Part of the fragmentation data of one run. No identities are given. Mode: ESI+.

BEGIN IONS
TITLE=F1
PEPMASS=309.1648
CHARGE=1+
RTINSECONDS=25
81.0699 24
95.0857 23
99.0805 25
123.0443 30
127.0727 226
136.0620 591
139.0728 999
151.0728 623
171.0990 175
183.0991 224
212.9718 53
226.9509 43
230.9823 53
245.0473 40
268.1043 90
277.1376 22
286.0866 32
END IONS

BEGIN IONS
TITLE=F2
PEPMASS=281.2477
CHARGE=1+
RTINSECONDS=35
55.0546 453
57.0702 390
67.0544 320
69.0700 999
71.0856 240
72.0809 561
81.0700 639
83.0856 982
84.0808 227
93.0699 193
95.0856 665
97.1013 984
101.0598 175
102.0915 187
105.0701 188
107.0856 243
109.1013 477
111.1169 497
119.0857 277
121.1012 274
123.0797 218
123.1168 240
125.1328 166
133.1013 402
135.1169 254
136.0760 459
147.1169 320
149.1327 227
161.1326 311
163.1481 185
165.1274 164
172.0972 181
175.1482 216
245.2265 704
258.0917 163
263.2372 648
END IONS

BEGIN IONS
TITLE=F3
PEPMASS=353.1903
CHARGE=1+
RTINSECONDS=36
57.0339 23
85.0284 23
101.0598 66
139.0728 999
151.0728 877
153.0884 49
158.0271 65
163.0726 37
171.0990 190
179.0703 24
183.0991 388
195.0992 27
289.1384 33
321.1639 22
END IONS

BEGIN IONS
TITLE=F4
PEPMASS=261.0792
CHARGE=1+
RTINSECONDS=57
65.0058 79
67.0544 124
79.0543 230
81.0336 65
83.0492 99
91.0543 58
93.0336 136
94.0414 138
95.0492 718
95.0855 72
97.0285 999
105.0701 77
107.0492 308
108.0573 79
109.0651 69
111.0441 100
113.0598 157
119.0493 241
121.0285 146
123.0805 116
125.0599 62
133.0650 77
135.0442 495
136.0522 311
137.0601 133
139.0391 999
151.0755 118
153.0547 218
154.0625 93
161.0599 61
177.0911 106
179.0704 179
205.0861 95
217.0861 57
243.0672 79
261.0770 613
END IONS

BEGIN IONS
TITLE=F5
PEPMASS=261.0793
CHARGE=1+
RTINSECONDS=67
65.0058 120
67.0544 152
79.0543 330
81.0335 114
83.0491 127
91.0543 112
93.0336 187
93.0700 80
94.0415 194
95.0492 999
95.0855 89
97.0285 765
105.0700 101
107.0492 409
108.0573 134
109.0650 100
111.0441 131
113.0598 239
119.0492 349
121.0285 239
123.0804 162
125.0597 108
133.0650 114
135.0442 829
136.0521 612
137.0602 187
139.0391 792
151.0754 188
153.0546 385
154.0625 130
161.0598 82
177.0911 109
179.0704 271
205.0859 100
243.0670 93
261.0773 786
END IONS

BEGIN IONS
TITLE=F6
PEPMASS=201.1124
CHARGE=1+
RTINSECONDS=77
57.0702 524
70.0652 712
71.0492 465
79.0543 463
81.0700 553
85.0284 300
93.0700 577
95.0856 449
97.0649 520
111.0805 287
113.0597 535
119.0856 507
121.0650 360
123.0446 276
123.0804 450
127.0282 343
128.9509 283
130.0864 327
131.9743 521
137.0361 315
137.0962 694
139.0754 546
141.0438 340
142.0864 671
144.0547 417
147.0805 308
148.0518 355
153.0912 296
155.0964 884
157.0573 788
159.9699 317
164.0790 442
165.0914 999
177.9802 307
183.0905 433
183.1048 572
END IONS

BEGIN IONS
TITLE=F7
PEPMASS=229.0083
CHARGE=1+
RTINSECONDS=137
56.9651 21
62.9820 28
67.0544 25
81.0699 22
103.0155 185
104.9924 999
109.1013 45
121.0284 61
147.0054 511
148.0085 20
179.0703 22
229.0085 445
END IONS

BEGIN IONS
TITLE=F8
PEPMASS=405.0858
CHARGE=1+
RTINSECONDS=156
56.9651 99
116.1071 41
137.0599 39
183.0331 49
183.1019 24
197.0812 150
199.0279 32
201.0436 102
209.0121 153
219.0541 33
227.0229 999
228.0263 55
245.0335 308
250.0389 77
253.0385 156
271.0492 83
405.0839 206
END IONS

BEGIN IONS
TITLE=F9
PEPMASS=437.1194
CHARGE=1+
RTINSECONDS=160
137.0598 71
187.0710 28
197.0812 122
199.0350 30
231.0611 64
241.0450 724
242.0481 49
242.0763 25
253.0388 60
257.0607 34
259.0560 999
260.0597 70
269.0110 35
271.0491 35
277.0666 97
282.0707 37
299.0719 29
300.1056 28
301.0662 115
319.0777 39
437.1186 246
END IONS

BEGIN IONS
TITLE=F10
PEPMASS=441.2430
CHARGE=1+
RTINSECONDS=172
139.0730 27
151.0728 319
153.0885 398
165.0885 686
166.0930 22
177.0887 27
181.0835 75
183.0992 396
195.0991 999
196.1026 45
197.1147 21
213.1101 20
215.1252 35
225.1093 24
227.1253 245
239.1252 24
345.1644 155
409.2175 44
441.2474 24
END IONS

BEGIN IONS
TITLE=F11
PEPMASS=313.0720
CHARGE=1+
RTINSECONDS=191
55.0546 17
69.0702 22
70.0654 17
85.0649 23
86.0966 23
91.0542 18
93.0699 19
97.0652 20
114.9825 15
115.0757 28
116.0708 22
120.0810 749
121.0286 19
121.0843 31
126.0914 23
151.0736 41
153.0659 25
158.9965 18
166.0865 73
179.1048 19
181.0624 21
181.0856 31
183.0656 40
197.0948 22
221.0790 142
248.9745 23
249.1245 60
266.0865 29
266.1512 51
294.2430 61
313.0717 999
END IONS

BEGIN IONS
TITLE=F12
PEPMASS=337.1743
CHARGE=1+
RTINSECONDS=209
86.0965 27
106.0628 41
113.0210 464
154.0839 68
156.1021 35
162.0526 24
180.0634 21
184.0970 25
192.1017 21
206.0790 306
224.0896 999
225.0930 54
240.9670 56
337.1721 561
END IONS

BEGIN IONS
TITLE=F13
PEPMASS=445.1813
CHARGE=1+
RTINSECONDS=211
86.0966 16
123.0805 23
151.0728 652
152.0759 17
165.0887 16
173.0548 26
179.0707 24
197.1151 40
205.0810 151
214.1081 19
227.1256 37
231.0626 21
237.1074 26
249.1074 35
345.1420 13
381.1288 18
413.1570 29
445.1807 999
END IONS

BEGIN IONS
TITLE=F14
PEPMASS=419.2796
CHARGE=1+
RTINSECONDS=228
81.0700 510
83.0493 252
85.0648 202
93.0700 462
95.0492 375
95.0857 586
105.0699 268
107.0857 432
109.0650 292
109.1013 427
111.0807 204
119.0858 371
121.1014 440
123.0804 340
123.1168 216
133.1014 389
135.0807 227
135.1171 213
145.1014 262
147.1171 279
149.0962 232
151.0752 267
151.1118 286
157.1012 213
159.1170 352
161.1324 274
173.1326 232
175.1122 253
177.0907 295
261.0761 215
289.0726 469
365.2478 322
383.2584 828
401.1581 206
401.2698 999
419.2841 790
END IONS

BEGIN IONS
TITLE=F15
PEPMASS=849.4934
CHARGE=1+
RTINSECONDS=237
184.0969 78
206.0788 24
224.0894 41
247.1418 27
297.1807 32
319.1627 338
320.1660 34
337.1735 33
364.2206 41
436.2415 999
437.2448 148
END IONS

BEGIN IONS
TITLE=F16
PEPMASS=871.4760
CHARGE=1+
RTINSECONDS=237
187.0819 46
386.2026 110
436.2413 22
458.2239 999
459.2268 142
END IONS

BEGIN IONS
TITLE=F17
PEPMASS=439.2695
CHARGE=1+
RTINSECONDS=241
81.0699 375
86.0965 682
93.0700 601
95.0492 673
95.0856 554
97.0285 524
97.0649 315
99.0441 348
105.0700 558
107.0856 856
109.0650 345
119.0492 416
119.0854 371
121.0285 644
121.0648 460
121.1012 371
123.0806 496
133.1012 404
135.1167 324
137.0600 282
145.1012 344
147.1171 289
149.0598 304
151.1118 287
153.0547 802
159.1169 481
161.0599 435
166.1226 596
177.0546 913
184.1336 399
280.1548 460
325.2124 999
339.2312 361
385.2377 368
403.2496 389
421.2623 860
END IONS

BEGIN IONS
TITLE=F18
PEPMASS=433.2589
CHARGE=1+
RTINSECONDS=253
81.0700 331
83.0492 306
85.0649 395
93.0700 348
95.0492 218
95.0856 360
107.0856 418
109.0650 329
109.1013 213
111.0806 207
113.0961 243
119.0857 308
121.1012 309
123.0804 194
125.0962 234
127.0754 357
133.1013 263
135.0804 225
137.0962 352
145.1012 241
147.1169 218
149.0961 213
159.1169 299
161.0960 197
165.0912 256
177.0911 214
213.1278 207
231.1381 184
289.1437 238
289.1797 264
379.2270 452
397.2377 999
398.2401 205
415.2490 791
416.2498 201
433.2654 600
END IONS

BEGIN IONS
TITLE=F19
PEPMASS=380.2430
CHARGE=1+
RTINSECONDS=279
67.0544 261
70.0653 278
81.0699 311
93.0700 297
95.0492 357
95.0856 429
97.0285 188
105.0700 280
107.0493 897
107.0857 495
109.1013 663
111.0805 182
112.0758 295
113.0962 246
119.0856 334
121.1012 552
123.0805 291
131.0856 197
133.1013 523
135.1171 217
145.1013 353
147.1170 368
149.0962 204
149.1326 815
159.1168 290
171.1167 204
173.1326 313
185.1327 242
187.1483 566
189.1636 231
199.1485 177
241.1952 443
344.2241 183
362.2334 999
363.2344 348
380.2476 560
END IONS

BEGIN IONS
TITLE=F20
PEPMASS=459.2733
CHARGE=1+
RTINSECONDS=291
71.0493 74
81.0700 127
85.0649 59
93.0700 128
95.0493 42
95.0856 133
105.0700 42
107.0856 116
109.0649 46
109.1012 61
111.0805 73
119.0856 76
121.1012 91
123.0805 57
133.1013 75
145.1013 59
147.1169 52
149.0963 60
151.1118 44
157.1014 44
159.1167 50
161.0959 45
173.0963 49
175.1119 44
191.0684 42
214.1080 75
215.1432 56
276.1335 49
283.1696 58
285.1843 48
363.2322 48
381.2428 105
399.2538 59
423.2467 64
441.2552 86
459.2715 999
END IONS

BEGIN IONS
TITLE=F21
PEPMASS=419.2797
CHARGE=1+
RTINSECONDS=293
67.0544 241
69.0701 246
81.0700 915
93.0700 649
95.0856 887
99.0806 238
105.0700 385
107.0856 604
109.1013 562
111.0805 261
119.0857 504
121.1013 652
123.0805 280
123.1169 268
133.1013 579
135.1170 477
137.0963 279
145.1013 352
147.1170 358
149.0962 327
151.0755 249
157.1012 279
159.1169 422
161.1326 492
173.1325 262
177.1274 241
189.1640 324
191.1051 347
214.1080 258
215.1434 272
365.2477 385
383.2585 966
400.2544 300
401.2695 999
402.2711 274
419.2858 889
END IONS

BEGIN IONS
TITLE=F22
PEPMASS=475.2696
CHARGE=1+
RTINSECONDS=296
71.0493 238
81.0699 352
83.0492 163
85.0648 161
86.0965 300
93.0700 456
95.0856 414
99.0442 242
105.0702 190
107.0856 450
109.0648 265
109.1012 194
111.0805 281
119.0856 319
121.1013 334
123.0806 163
127.0754 254
131.0856 217
133.1013 209
135.0806 197
137.0962 304
145.1013 196
149.0962 370
157.1011 153
159.1168 205
177.0912 154
185.1326 167
189.0912 218
203.1433 180
214.1080 200
280.1907 452
379.2267 164
397.2374 383
457.2502 464
458.2559 182
475.2655 999
END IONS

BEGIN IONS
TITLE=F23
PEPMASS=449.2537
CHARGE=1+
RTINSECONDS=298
81.0700 891
85.0648 470
86.0965 386
93.0699 664
95.0856 958
99.0806 395
105.0700 400
107.0856 753
109.0649 610
109.1013 528
111.0805 458
119.0857 552
121.1013 669
127.0755 606
133.1012 486
135.1169 481
145.1015 621
147.1170 512
149.0964 461
154.0865 592
157.1011 420
159.1172 978
163.1119 390
170.1177 396
175.1119 384
177.1276 669
201.1277 566
214.1077 455
231.1380 524
272.2091 485
355.1907 511
393.0699 930
413.2320 614
422.1602 999
431.2423 939
449.2477 969
END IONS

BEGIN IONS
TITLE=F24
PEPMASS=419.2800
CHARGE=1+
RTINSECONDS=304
69.0701 320
81.0700 999
83.0492 309
93.0700 793
95.0856 959
97.0649 335
105.0701 475
107.0856 718
109.0650 371
109.1013 628
111.0806 344
119.0857 620
121.1013 836
123.0806 388
123.1169 320
133.1013 590
135.1169 435
137.0963 317
145.1013 410
147.0807 347
147.1171 459
149.0963 366
151.1119 385
157.1013 381
159.1170 486
161.1326 478
165.0912 334
171.1171 385
173.1328 332
199.1120 369
207.1014 391
214.1077 312
365.2484 410
383.2591 979
401.2709 957
419.2787 503
END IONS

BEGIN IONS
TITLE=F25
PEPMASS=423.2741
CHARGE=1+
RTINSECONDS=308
81.0700 555
85.0648 409
93.0700 693
95.0856 746
105.0700 362
107.0856 712
109.1013 468
111.0805 329
119.0856 517
121.1013 542
123.1169 400
133.1013 601
135.1169 451
145.1012 441
147.1168 406
151.1117 295
157.1012 272
159.1169 497
161.1326 642
163.1118 230
171.1168 374
173.1327 447
185.1327 263
187.1485 264
189.1277 338
197.1328 224
199.1486 306
215.1434 228
301.2164 222
323.2369 331
341.2475 957
359.2583 543
363.2321 270
369.2421 432
387.2527 999
405.2653 643
END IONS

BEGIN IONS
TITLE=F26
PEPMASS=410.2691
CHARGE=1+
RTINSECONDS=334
81.0700 141
93.0700 133
95.0856 126
97.0649 92
100.1121 128
105.0700 84
107.0856 111
109.1013 116
119.0856 90
121.1013 93
124.0758 127
143.0857 84
145.1013 123
147.1169 120
152.1071 210
159.1169 106
168.1020 311
170.1176 105
173.1327 100
180.1384 502
187.1483 858
214.1074 460
222.1491 150
223.1484 94
253.1954 141
265.1589 258
283.1695 428
314.1753 104
340.2633 621
341.2667 91
351.2676 112
366.2795 107
368.2585 385
382.2741 536
392.2587 283
410.2659 999
END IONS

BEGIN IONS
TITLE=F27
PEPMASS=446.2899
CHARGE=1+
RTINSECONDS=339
85.0649 210
95.0856 144
98.0965 173
109.0649 254
109.1013 357
113.0598 168
119.0856 115
137.0598 365
145.1013 115
161.1323 122
168.1019 136
170.1176 248
186.1126 348
187.1482 187
194.0814 678
194.1177 581
212.0929 342
212.1282 999
214.1074 565
217.1588 283
222.1490 157
225.1638 187
230.1023 728
240.1599 166
243.1746 143
267.1743 349
268.1781 116
392.2592 201
400.2847 410
409.2731 230
410.2700 887
411.2731 174
427.2833 221
428.2807 894
429.2855 161
446.2964 579
END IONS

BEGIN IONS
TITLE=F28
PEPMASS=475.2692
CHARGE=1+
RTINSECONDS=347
55.0546 204
67.0544 237
69.0700 288
81.0700 788
83.0492 346
85.0648 237
93.0699 399
95.0856 463
97.0648 204
105.0700 217
107.0856 440
109.0649 654
109.1012 217
119.0857 397
121.1012 369
123.0806 243
133.1013 213
135.0805 235
149.0962 253
149.1325 220
153.1275 832
159.1169 341
165.1275 758
177.1275 505
183.1380 522
187.1119 421
205.1225 485
215.1071 202
233.1172 999
287.1646 220
335.2581 719
397.2374 340
415.2483 209
445.2588 273
457.2555 298
475.2646 514
END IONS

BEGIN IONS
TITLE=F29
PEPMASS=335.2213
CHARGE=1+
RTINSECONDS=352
67.0544 232
69.0700 101
79.0542 92
81.0699 383
91.0542 130
93.0700 215
95.0856 374
105.0700 324
107.0856 270
109.0649 262
109.1012 179
117.0699 93
119.0856 311
121.1012 224
131.0856 84
133.1013 263
135.1169 114
143.0856 95
145.1012 273
147.1169 108
157.1013 157
159.1169 362
161.1325 999
163.1117 97
173.1326 113
185.1326 251
197.1327 92
199.1482 105
203.1432 338
213.1638 84
215.1795 341
233.1897 149
239.1794 250
257.1901 254
317.2115 183
335.2197 651
END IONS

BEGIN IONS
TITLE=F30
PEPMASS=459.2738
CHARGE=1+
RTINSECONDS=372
69.0700 638
81.0700 704
83.0492 385
93.0700 630
95.0492 806
95.0856 890
105.0699 460
107.0856 669
109.1013 531
111.0806 619
113.0962 797
119.0857 634
121.1012 895
123.0805 377
133.1013 413
139.1118 460
145.1014 451
147.1170 443
153.1274 386
157.1013 360
159.1168 466
161.0962 369
161.1325 803
170.1178 559
173.0965 386
177.0909 431
214.1077 999
227.1433 519
229.1587 381
245.1537 391
273.1490 373
331.1907 413
363.2316 481
381.2425 951
399.2531 934
459.2678 590
END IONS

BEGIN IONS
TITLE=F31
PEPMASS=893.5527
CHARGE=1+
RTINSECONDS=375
81.0700 9
95.0856 9
107.0856 11
159.0417 17
172.0495 11
232.0708 28
233.0784 50
234.0858 11
421.2714 15
447.2467 16
448.2517 18
449.2660 280
450.2694 44
451.2821 12
465.2614 27
467.2767 393
468.2799 59
833.5323 35
834.5364 13
893.5530 999
END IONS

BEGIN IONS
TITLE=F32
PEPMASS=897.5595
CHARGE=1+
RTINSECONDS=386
218.0787 20
236.0894 97
257.1877 41
434.2663 78
450.2616 248
451.2647 76
452.2769 999
453.2803 169
468.2719 136
469.2755 37
END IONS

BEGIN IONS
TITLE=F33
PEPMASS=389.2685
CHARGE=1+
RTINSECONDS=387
67.0544 390
69.0700 240
79.0543 171
81.0700 764
93.0700 350
95.0492 330
95.0856 999
105.0700 233
107.0856 420
109.0649 182
109.1013 621
119.0856 277
121.1013 457
123.1169 223
133.1013 239
135.1169 402
139.0391 915
145.1013 325
147.1169 237
149.1326 257
153.0548 181
157.1013 156
159.1169 236
161.1326 326
163.1482 272
173.1325 173
214.1075 306
227.1793 204
274.1421 201
328.1907 327
329.1918 158
329.2455 201
370.2013 402
371.2023 270
371.2553 368
389.2718 545
END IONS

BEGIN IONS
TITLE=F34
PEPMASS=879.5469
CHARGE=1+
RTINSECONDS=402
236.0894 119
257.1877 29
406.2350 23
434.2665 75
450.2617 499
451.2649 239
452.2766 999
453.2802 197
879.5454 24
END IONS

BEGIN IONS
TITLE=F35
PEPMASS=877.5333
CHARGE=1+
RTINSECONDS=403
236.0895 41
406.2353 32
450.2617 999
451.2651 188
452.2770 201
453.2805 36
491.2891 22
877.5360 40
END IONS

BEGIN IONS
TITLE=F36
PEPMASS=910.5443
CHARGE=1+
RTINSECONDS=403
236.0895 89
257.1878 32
434.2665 73
450.2618 136
451.2651 128
452.2769 999
453.2804 156
481.2565 38
482.2522 160
483.2559 37
END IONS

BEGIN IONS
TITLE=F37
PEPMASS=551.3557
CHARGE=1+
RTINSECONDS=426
86.0964 16
111.0417 9
127.0367 10
155.0678 8
171.0627 11
184.0734 179
184.1697 35
185.0770 15
199.0942 13
287.1463 8
425.2144 7
465.2448 16
551.3559 999
END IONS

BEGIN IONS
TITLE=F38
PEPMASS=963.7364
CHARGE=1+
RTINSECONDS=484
100.1121 334
200.1646 189
210.1489 999
211.1523 60
228.1595 466
229.1629 29
328.2118 150
428.2640 22
455.3114 46
555.3635 75
682.4625 138
683.4658 31
END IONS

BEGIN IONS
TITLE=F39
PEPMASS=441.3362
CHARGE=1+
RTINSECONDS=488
57.0702 223
67.0544 141
69.0700 999
71.0493 200
81.0700 606
83.0856 364
85.0648 150
93.0700 229
95.0856 645
105.0700 140
107.0856 389
109.1013 519
119.0856 190
121.1013 350
123.1169 388
125.1327 174
133.1014 165
135.1169 341
137.1326 194
145.1013 151
147.1170 185
149.1326 475
159.1170 145
161.1327 206
163.1482 253
165.0911 260
175.1482 121
177.0912 138
177.1638 167
196.0970 150
201.1639 326
205.1954 167
214.1079 199
315.2321 188
400.2477 144
441.3423 519
END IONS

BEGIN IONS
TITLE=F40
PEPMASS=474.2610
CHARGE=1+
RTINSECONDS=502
62.9820 78
77.9687 18
157.0114 5
170.1177 6
171.9981 20
173.0061 44
184.0346 6
190.0840 68
198.0509 6
200.0297 6
214.0814 34
214.1071 18
215.1106 6
229.0686 235
230.0718 14
236.0894 6
241.0685 52
242.0743 7
258.0716 6
268.1283 19
273.0585 207
274.0620 12
309.2791 9
402.2021 16
403.2087 27
404.2167 43
412.2852 8
430.2331 51
431.2336 6
432.1750 12
433.1782 9
434.2661 29
435.1986 5
456.2486 64
457.2522 10
474.2590 999
END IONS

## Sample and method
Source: Alternaria
MS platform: Q Exactive
Time: 3 weeks
Method: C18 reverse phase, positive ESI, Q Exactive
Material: fungal culture extract
Extract: ethyl acetate
Project: Chemical and Genetic Fungal Diversity
